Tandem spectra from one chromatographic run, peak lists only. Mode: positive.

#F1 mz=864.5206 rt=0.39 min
m/z       RA
-------------------
284.799   25
308.854   28
336.698   25
338.687   34
340.685   29
472.560   30
512.579   24
534.631   18
564.483   22
592.590   33
618.647   26
668.535   82
684.514   18
766.508   100

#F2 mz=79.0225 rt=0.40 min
m/z       RA
-------------------
59.966    3
61.010    15
62.018    5
62.988    10
63.997    100
64.968    3
79.019    73

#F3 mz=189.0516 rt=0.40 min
m/z       RA
-------------------
112.896   75
114.893   100
189.051   29

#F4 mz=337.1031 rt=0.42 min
m/z       RA
-------------------
96.930    2
112.895   12
114.893   6
136.940   10
138.938   23
140.936   6
178.872   3
236.913   12
238.912   13
254.969   2
260.761   6
262.760   6
292.875   3
337.103   100

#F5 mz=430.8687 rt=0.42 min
m/z       RA
-------------------
136.940   86
234.917   100
332.893   84
430.871   10

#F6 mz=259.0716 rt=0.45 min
m/z       RA
-------------------
94.927    4
128.068   9
142.071   7
158.107   3
198.948   6
199.116   18
259.074   100

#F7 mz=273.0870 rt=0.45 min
m/z       RA
-------------------
94.928    5
112.897   3
114.893   18
116.891   1
212.839   5
212.973   2
213.084   2
273.089   100

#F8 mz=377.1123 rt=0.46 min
m/z       RA
-------------------
94.931    3
136.942   10
136.977   12
180.969   3
192.906   3
234.949   3
256.962   5
278.954   8
279.100   4
290.884   4
294.866   6
294.926   17
332.929   5
377.115   100

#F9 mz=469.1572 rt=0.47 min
m/z       RA
-------------------
112.897   2
114.892   8
136.942   3
176.880   7
326.847   2
350.895   2
370.830   6
370.859   14
371.100   11
371.122   10
409.084   3
424.779   4
452.161   2
469.154   100

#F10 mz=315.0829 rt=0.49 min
m/z       RA
-------------------
59.064    12
94.929    1
98.973    1
136.937   11
176.876   2
178.871   3
232.991   36
254.885   2
254.900   10
254.972   22
255.047   4
279.135   5
315.085   100

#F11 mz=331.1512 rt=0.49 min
m/z       RA
-------------------
104.996   3
112.894   4
136.940   6
149.024   6
150.029   8
232.989   15
233.075   5
270.876   6
270.947   100
296.227   9
313.145   4
314.157   7
331.147   75

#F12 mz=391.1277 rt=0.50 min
m/z       RA
-------------------
112.897   18
136.943   15
139.130   6
149.024   14
232.989   8
292.869   6
293.071   9
293.104   11
293.164   7
330.894   5
331.044   6
373.178   8
382.279   8
391.126   100

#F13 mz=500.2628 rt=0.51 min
m/z       RA
-------------------
59.050    7
105.070   28
117.091   9
121.064   17
129.056   6
147.064   6
175.132   8
233.174   11
267.119   12
387.180   100
425.139   4
426.140   15
483.355   52
500.261   31

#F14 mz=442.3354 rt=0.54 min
m/z       RA
-------------------
57.036    4
59.051    16
89.060    2
99.079    3
115.072   3
117.091   19
175.131   17
195.032   4
233.171   11
327.199   13
382.243   5
407.208   9
425.308   100
442.338   90

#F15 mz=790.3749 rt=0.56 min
m/z       RA
-------------------
105.069   7
121.063   3
267.120   8
387.178   100
404.205   54
414.212   3
415.218   2
790.377   13

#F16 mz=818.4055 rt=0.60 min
m/z       RA
-------------------
119.085   12
135.079   4
281.137   6
387.178   25
404.205   14
415.210   100
432.236   44
818.409   16

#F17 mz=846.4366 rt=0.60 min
m/z       RA
-------------------
119.085   14
135.080   5
281.137   12
295.116   3
397.199   3
415.209   100
432.235   42
846.436   15

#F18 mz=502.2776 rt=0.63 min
m/z       RA
-------------------
88.077    47
99.042    1
119.087   23
135.084   1
281.142   5
415.209   12
415.227   7
467.222   8
484.339   2
502.277   100

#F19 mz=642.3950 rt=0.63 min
m/z       RA
-------------------
119.085   32
129.054   3
135.078   9
228.198   28
228.267   65
281.137   14
397.195   3
404.217   4
415.213   100
437.179   4
456.166   4
625.395   5
625.415   4
642.399   28

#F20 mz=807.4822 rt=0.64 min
m/z       RA
-------------------
376.258   100
392.278   2
393.194   3
393.284   85
437.188   2
453.164   14
807.493   3

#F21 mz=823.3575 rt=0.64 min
m/z       RA
-------------------
409.163   16
437.192   100
453.165   9
454.173   2
823.362   18

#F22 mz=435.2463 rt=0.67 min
m/z       RA
-------------------
119.086   31
120.089   25
121.092   7
135.080   11
136.084   10
137.086   6
183.041   3
229.002   5
283.144   5
284.147   5
400.202   3
417.217   6
418.218   100
435.245   16

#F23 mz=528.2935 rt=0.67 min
m/z       RA
-------------------
119.085   53
129.055   4
135.080   16
260.010   7
281.137   12
327.193   4
394.078   6
415.207   100
453.148   4
454.166   9
468.130   12
486.146   7
511.381   4
528.286   24

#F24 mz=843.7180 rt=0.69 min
m/z       RA
-------------------
415.211   27
416.204   13
428.135   20
429.158   17
429.254   15
429.311   17
432.242   9
433.244   9
453.164   100
454.168   13
455.160   32
455.186   10
456.162   36
457.167   20

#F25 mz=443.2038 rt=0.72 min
m/z       RA
-------------------
59.063    22
119.085   71
177.111   2
426.270   6
443.205   100

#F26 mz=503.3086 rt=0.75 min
m/z       RA
-------------------
72.083    55
88.078    89
89.077    10
89.108    73
119.084   39
120.085   6
133.065   6
415.211   100
437.174   32
437.194   48
443.198   59

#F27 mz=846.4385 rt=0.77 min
m/z       RA
-------------------
119.086   11
135.080   3
281.137   8
415.209   100
432.236   29
846.437   10

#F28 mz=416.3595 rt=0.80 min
m/z       RA
-------------------
91.054    3
107.086   4
108.089   2
117.069   2
119.086   100
120.089   60
133.064   3
135.080   13
136.083   8
281.137   3
282.140   5

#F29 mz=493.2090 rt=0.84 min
m/z       RA
-------------------
175.015   9
195.035   8
275.065   6
331.127   46
339.034   12
364.177   12
377.088   17
387.191   19
395.099   40
420.225   4
433.149   26
451.159   100
476.300   9
493.206   68

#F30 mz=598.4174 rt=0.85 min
m/z       RA
-------------------
230.247   100
371.225   2
453.171   2
521.171   2
536.163   10
538.139   2
538.169   2
581.226   2

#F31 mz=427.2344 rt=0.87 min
m/z       RA
-------------------
59.062    37
59.091    1
232.992   2
283.178   3
382.984   2
427.234   100

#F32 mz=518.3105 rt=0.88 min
m/z       RA
-------------------
119.085   47
129.053   3
133.066   4
135.079   13
165.076   3
281.139   8
297.133   3
415.209   100
434.257   4
449.277   3
477.126   2
478.320   10
501.283   53
518.310   37

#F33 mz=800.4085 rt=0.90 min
m/z       RA
-------------------
119.086   12
133.065   3
135.082   3
281.133   7
313.120   10
369.180   46
386.204   28
386.250   4
399.188   8
412.047   3
415.209   100
416.221   4
432.235   28
800.405   10

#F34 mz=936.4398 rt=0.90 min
m/z       RA
-------------------
119.086   8
281.138   7
393.081   8
415.210   100
432.236   27
449.146   58
505.209   5
522.174   2
522.236   24
540.249   3
876.367   6
919.392   3
936.435   43

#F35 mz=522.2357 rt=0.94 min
m/z       RA
-------------------
260.992   6
337.023   11
393.085   42
449.147   100
505.214   9
522.237   12

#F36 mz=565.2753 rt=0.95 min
m/z       RA
-------------------
59.062    7
116.968   2
195.035   14
310.991   4
329.004   6
353.046   1
371.052   62
393.070   1
393.092   3
449.146   8
451.174   3
505.127   5
509.211   19
565.276   100

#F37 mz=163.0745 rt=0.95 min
m/z       RA
-------------------
50.027    3
77.039    59
95.057    4
102.969   3
105.034   100
163.078   55

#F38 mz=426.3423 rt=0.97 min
m/z       RA
-------------------
89.061    12
119.088   3
133.062   3
133.088   14
177.116   8
215.207   5
283.177   23
285.239   3
353.105   3
365.281   9
373.264   7
409.171   10
409.312   74
426.342   100

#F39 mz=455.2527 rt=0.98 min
m/z       RA
-------------------
59.063    32
334.936   4
394.995   1
438.194   1
455.249   100

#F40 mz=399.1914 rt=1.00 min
m/z       RA
-------------------
83.050    4
119.085   36
133.102   5
175.015   5
227.049   13
235.142   4
256.957   8
283.115   7
287.066   31
299.163   5
338.968   14
343.129   100
380.952   6
399.192   52

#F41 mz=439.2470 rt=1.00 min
m/z       RA
-------------------
111.046   10
119.086   100
133.065   38
203.112   6
214.949   14
256.963   10
261.113   52
263.129   24
305.174   10
318.951   8
332.961   8
379.159   9
422.343   18
439.248   62

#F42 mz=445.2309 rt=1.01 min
m/z       RA
-------------------
59.063    100
119.089   7
120.088   17
195.040   14
220.969   5
220.997   4
293.135   8
340.934   9
428.219   85

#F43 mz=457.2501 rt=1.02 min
m/z       RA
-------------------
59.064    25
119.088   5
133.102   5
161.131   17
180.984   4
198.994   3
336.965   2
337.206   15
355.215   5
396.986   3
397.216   3
423.240   2
440.263   6
457.248   100

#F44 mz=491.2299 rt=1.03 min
m/z       RA
-------------------
59.064    21
119.087   1
195.035   4
308.917   1
325.141   3
368.952   1
370.924   3
431.179   1
474.219   1
491.230   100

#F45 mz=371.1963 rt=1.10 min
m/z       RA
-------------------
59.063    100
116.969   4
119.088   3
157.106   2
159.116   3
175.014   3
185.132   7
195.035   9
203.140   4
268.263   15
293.008   2
315.133   3
328.997   4
371.195   40

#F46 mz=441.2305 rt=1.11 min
m/z       RA
-------------------
59.063    88
119.086   87
180.983   21
214.992   31
260.954   25
284.184   25
298.948   58
338.962   58
380.956   100
381.011   24
381.036   49
381.204   24
423.346   97
424.330   90

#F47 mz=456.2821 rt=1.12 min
m/z       RA
-------------------
59.063    19
60.066    1
98.097    2
119.082   1
135.083   1
156.138   22
338.222   1
396.245   2
397.199   1
398.247   1
398.322   1
398.341   1
439.132   2
456.285   100

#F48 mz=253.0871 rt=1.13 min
m/z       RA
-------------------
59.063    36
88.938    4
114.953   4
116.968   77
134.976   6
152.991   4
195.036   100
253.088   14

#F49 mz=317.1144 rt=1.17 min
m/z       RA
-------------------
58.075    4
98.978    9
196.917   13
196.952   11
196.971   5
246.225   4
256.963   37
257.011   6
264.237   8
274.971   23
282.254   18
300.254   3
300.267   5
317.114   100

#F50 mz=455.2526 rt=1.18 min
m/z       RA
-------------------
59.063    100
232.987   3
360.027   3
404.032   3
455.252   87

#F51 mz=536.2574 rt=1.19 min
m/z       RA
-------------------
105.069   17
129.047   4
133.066   8
260.993   12
279.123   8
281.050   5
337.031   9
393.083   27
399.173   8
413.158   4
449.148   29
503.104   6
519.236   100
536.263   46

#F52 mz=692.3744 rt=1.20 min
m/z       RA
-------------------
119.084   4
149.023   33
205.086   24
207.100   3
263.129   12
279.158   100
296.191   3
397.202   90
414.221   2
692.365   14

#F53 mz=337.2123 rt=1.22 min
m/z       RA
-------------------
59.063    100
98.975    3
119.083   3
133.066   8
146.068   3
157.095   6
159.122   4
161.061   2
187.116   5
216.950   22
256.960   3
256.969   8
279.093   24
337.210   37

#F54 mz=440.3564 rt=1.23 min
m/z       RA
-------------------
89.061    10
117.097   5
133.084   10
149.021   3
177.109   7
185.189   6
198.987   3
229.215   7
283.178   22
405.140   4
405.247   5
423.228   5
423.326   90
440.353   100

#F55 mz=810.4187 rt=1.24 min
m/z       RA
-------------------
207.100   3
263.127   8
397.199   100
414.226   3
616.169   30
793.524   3
810.407   5

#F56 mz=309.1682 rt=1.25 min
m/z       RA
-------------------
105.073   6
131.084   11
133.066   100
143.083   5
151.076   7
159.119   14
187.112   10
201.090   13
231.101   59
249.100   5
249.116   25
291.238   5
292.264   42
309.169   18

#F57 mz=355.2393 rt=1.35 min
m/z       RA
-------------------
59.063    100
73.047    7
133.064   5
175.013   4
199.071   6
211.930   6
221.114   7
250.974   8
266.998   20
268.981   4
285.003   11
299.132   10
338.079   7
355.235   67

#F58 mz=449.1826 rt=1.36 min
m/z       RA
-------------------
59.062    4
147.019   6
223.054   6
224.055   7
243.015   6
267.001   7
268.002   11
269.980   6
336.178   4
376.116   15
393.083   10
414.106   28
432.176   100
449.184   29

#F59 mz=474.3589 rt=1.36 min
m/z       RA
-------------------
59.062    42
60.066    5
119.087   4
133.067   7
175.112   6
263.129   5
377.063   8
397.196   3
417.087   41
433.118   100
439.249   6
451.135   15
457.247   16
474.357   67

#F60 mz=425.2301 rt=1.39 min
m/z       RA
-------------------
99.040    13
133.064   100
141.092   13
170.959   14
172.980   27
177.131   14
233.111   25
260.985   22
291.151   30
298.998   19
304.916   14
364.976   16
365.170   31
381.168   21

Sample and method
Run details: method: positive ion mode; run type: pooled QC
Project: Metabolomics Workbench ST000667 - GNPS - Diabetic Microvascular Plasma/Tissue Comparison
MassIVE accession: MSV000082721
